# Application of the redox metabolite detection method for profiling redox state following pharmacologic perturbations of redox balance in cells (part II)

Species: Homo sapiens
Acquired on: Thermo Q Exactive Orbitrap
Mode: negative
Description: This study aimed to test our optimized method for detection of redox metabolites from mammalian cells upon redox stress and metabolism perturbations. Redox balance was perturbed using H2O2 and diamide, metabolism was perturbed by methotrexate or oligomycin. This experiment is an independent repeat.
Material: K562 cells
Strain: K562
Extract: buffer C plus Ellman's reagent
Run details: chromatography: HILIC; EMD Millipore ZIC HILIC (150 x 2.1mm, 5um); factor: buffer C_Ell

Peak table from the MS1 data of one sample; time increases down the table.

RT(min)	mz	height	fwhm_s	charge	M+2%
3.16	117.056	5.4e5	28	-	-
3.16	198.990	2.3e5	17	-	-
3.16	178.986	1.9e5	11	-	-
3.16	365.082	1.3e5	11	-	-
3.16	250.145	1.2e5	14	-	-
3.16	323.908	1.1e5	22	-	-
3.16	165.993	9.6e4	24	-	-
3.16	379.144	8.8e4	16	-	-
3.16	182.010	8.5e4	17	-	-
3.16	155.108	6.2e4	13	-	-
3.16	267.233	6.1e4	9	-	-
3.18	415.024	1.2e5	14	-	-
3.20	176.021	8.2e5	17	2	-
3.20	375.032	6.1e5	13	1	-
3.20	127.030	2.7e5	11	-	-
3.20	342.599	1.9e5	32	-	-
3.20	599.021	1.8e5	13	1	-
3.20	729.091	1.5e5	9	-	-
3.20	490.882	1.3e5	31	-	-
3.20	533.992	8.6e4	10	1	-
3.20	227.140	8.5e4	7	-	-
3.20	168.050	8.5e4	13	-	-
3.20	133.058	7.8e4	15	-	-
3.20	167.005	7.3e4	17	-	-
3.20	350.976	7.2e4	16	-	-
3.20	391.005	6.8e4	10	-	-
3.20	113.024	6.6e4	13	-	-
3.20	199.983	6.5e4	30	-	-
3.20	291.983	6.2e4	9	-	-
3.20	88.264	5.9e4	9	-	-
3.20	79.957	5.9e4	9	-	-
3.22	378.989	2.9e5	16	1	-
3.23	176.039	8.6e5	15	-	-
3.23	144.067	1.6e5	15	-	-
3.23	267.124	1.4e5	27	1	-
3.23	99.009	1.2e5	39	-	-
3.23	458.943	8.6e4	9	-	-
3.23	639.198	8.6e4	32	-	-
3.23	292.192	8.1e4	6	-	-
3.23	248.973	6.5e4	6	-	-
3.23	91.177	5.6e4	9	-	-
3.25	462.900	1.4e5	23	1	-
3.27	152.971	7.4e5	36	-	-
3.27	322.908	6.4e5	50	-	-
3.27	151.964	4.7e5	28	-	-
3.27	448.966	4.6e5	55	-	-
3.27	685.205	4.3e5	37	-	-
3.27	392.986	3.5e5	21	-	-
3.27	118.005	2.3e5	103	-	-
3.27	288.109	2.2e5	16	-	-
3.27	383.966	1.7e5	18	1	-
3.27	219.969	9.9e4	52	-	-
3.27	399.015	5.9e4	6	-	-
3.29	480.891	2.1e5	16	-	-
3.31	290.979	3.2e5	19	-	-
3.31	216.933	2.5e5	17	-	-
3.31	264.161	1.2e5	63	-	-
3.31	177.997	1.1e5	19	-	-
3.31	177.092	1.1e5	13	-	-
3.31	373.084	1.1e5	9	-	-
3.31	398.002	1.0e5	25	-	-
3.31	414.920	9.9e4	18	-	-
3.31	130.051	9.7e4	13	-	-
3.31	90.971	9.5e4	35	-	-
3.31	130.015	9.3e4	13	-	-
3.31	262.919	8.9e4	13	-	-
3.31	130.087	8.6e4	17	-	-
3.31	307.989	6.7e4	6	-	-
3.31	94.993	6.0e4	9	-	-
3.34	260.923	5.0e5	31	-	-
3.34	100.986	3.9e5	101	-	-
3.34	73.030	2.7e5	13	-	-
3.34	270.008	2.2e5	13	-	-
3.34	168.013	1.8e5	13	-	-
3.34	211.061	1.5e5	9	-	-
3.34	575.093	1.4e5	11	1	-
3.34	123.999	1.3e5	17	-	-
3.34	101.024	1.1e5	43	-	-
3.34	242.013	1.0e5	9	-	-
3.34	239.060	9.8e4	57	-	-
3.34	218.985	9.2e4	54	-	-
3.34	167.058	7.4e4	9	-	-
3.34	371.067	6.9e4	6	-	-
3.36	396.999	5.5e5	27	-	-
3.36	493.998	9.7e4	10	-	-
3.38	150.986	6.1e5	19	-	-
3.38	204.981	2.6e5	13	-	-
3.38	307.961	2.3e5	23	-	-
3.38	191.020	1.8e5	22	-	-
3.38	558.836	1.1e5	17	-	-
3.38	257.031	9.5e4	9	-	-
3.38	256.092	7.6e4	18	-	-
3.38	464.894	7.1e4	6	-	-
3.38	327.181	6.8e4	6	-	-
3.38	387.958	6.3e4	6	-	-
3.41	124.991	9.2e5	6	-	-
3.41	398.952	6.7e5	21	1	-
3.41	167.989	5.0e5	21	-	-
3.41	229.135	3.7e5	31	-	-
3.41	267.091	2.1e5	24	-	-
